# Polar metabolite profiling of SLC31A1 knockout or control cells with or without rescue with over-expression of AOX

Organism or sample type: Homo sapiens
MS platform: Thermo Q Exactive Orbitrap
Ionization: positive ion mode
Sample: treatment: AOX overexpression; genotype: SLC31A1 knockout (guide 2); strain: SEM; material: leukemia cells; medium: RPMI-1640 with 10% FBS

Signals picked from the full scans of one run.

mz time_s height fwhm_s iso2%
251.185 581 1.1e5 246 -
166.097 581 9.5e4 186 -
301.052 581 9.5e4 16 -
132.054 581 6.8e4 9 -
118.079 581 6.8e4 13 -
139.050 581 6.7e4 16 -
358.123 581 6.7e4 24 -
382.133 581 5.1e4 13 -
378.067 582 2.9e5 7 -
356.086 582 1.9e5 10 -
155.045 582 1.1e5 82 -
340.026 582 1.1e5 27 -
153.066 582 7.8e4 37 -
155.082 582 7.4e4 12 -
218.066 582 6.8e4 50 -
292.114 584 2.8e5 36 -
140.011 584 2.4e5 15 -
195.003 584 1.7e5 7 -
128.143 584 1.4e5 86 -
331.065 584 1.1e5 33 -
361.075 584 1.0e5 10 -
280.136 584 1.0e5 128 -
295.101 584 9.0e4 10 -
250.999 584 8.6e4 12 -
143.154 584 7.7e4 363 -
309.226 584 6.6e4 50 -
303.081 585 3.7e5 18 -
114.091 585 3.5e5 36 -
308.097 585 2.1e5 18 -
323.107 585 1.3e5 34 -
194.045 585 1.0e5 18 -
247.166 585 1.0e5 89 -
238.092 585 1.0e5 16 -
311.108 585 8.9e4 31 -
166.050 585 8.1e4 16 -
154.050 585 7.2e4 13 -
202.180 585 6.3e4 82 -
359.107 585 6.1e4 10 -
175.090 585 5.9e4 12 -
140.034 585 5.2e4 28 -
189.196 587 3.6e5 68 -
212.055 587 2.8e5 18 -
932.095 587 2.6e5 12 -
166.063 587 1.6e5 13 -
148.054 587 1.2e5 16 -
414.123 587 1.2e5 16 -
235.056 587 1.1e5 16 -
156.029 587 9.6e4 42 -
622.027 587 8.7e4 15 -
350.107 587 7.5e4 30 -
290.086 587 6.5e4 12 -
161.129 587 5.9e4 15 -
279.090 587 5.8e4 77 -
85.028 587 5.4e4 18 -
134.081 587 4.6e4 9 -
87.092 587 4.3e4 9 -
220.082 588 1.9e5 21 -
600.049 588 1.5e5 10 -
277.055 588 1.4e5 18 -
660.040 588 1.1e5 13 -
245.077 588 1.1e5 19 -
633.080 588 1.1e5 12 -
168.065 588 9.2e4 27 -
332.097 588 8.6e4 15 -
425.128 588 7.6e4 31 -
374.106 588 6.5e4 53 -
348.091 588 5.0e4 15 -
877.038 590 1.8e5 10 -
205.082 590 1.3e5 21 -
295.112 590 1.3e5 42 -
574.159 590 1.0e5 42 -
273.119 590 1.0e5 24 -
242.066 590 8.0e4 65 -
407.117 590 5.8e4 21 -
386.128 590 4.4e4 13 -
642.029 591 3.3e5 12 18
247.092 591 2.0e5 39 -
149.071 591 8.7e4 53 -
216.050 591 7.6e4 18 -
347.096 593 2.6e5 15 -
509.042 593 1.8e5 12 -
506.013 593 1.8e5 27 -
450.004 593 1.3e5 15 -
72.044 593 1.3e5 16 -
97.028 593 1.2e5 18 -
489.114 593 1.2e5 10 -
234.108 593 1.2e5 24 -
74.023 593 8.1e4 22 -
752.064 593 7.8e4 10 -
965.093 593 6.6e4 12 -
480.133 593 6.4e4 19 -
188.055 593 5.8e4 47 -
281.098 593 5.6e4 10 -
97.027 593 5.5e4 15 -
465.991 594 1.2e5 19 -
276.118 594 1.2e5 21 -
405.008 594 1.2e5 13 -
178.071 594 9.6e4 22 -
422.035 594 9.2e4 10 -
473.132 594 7.9e4 38 -
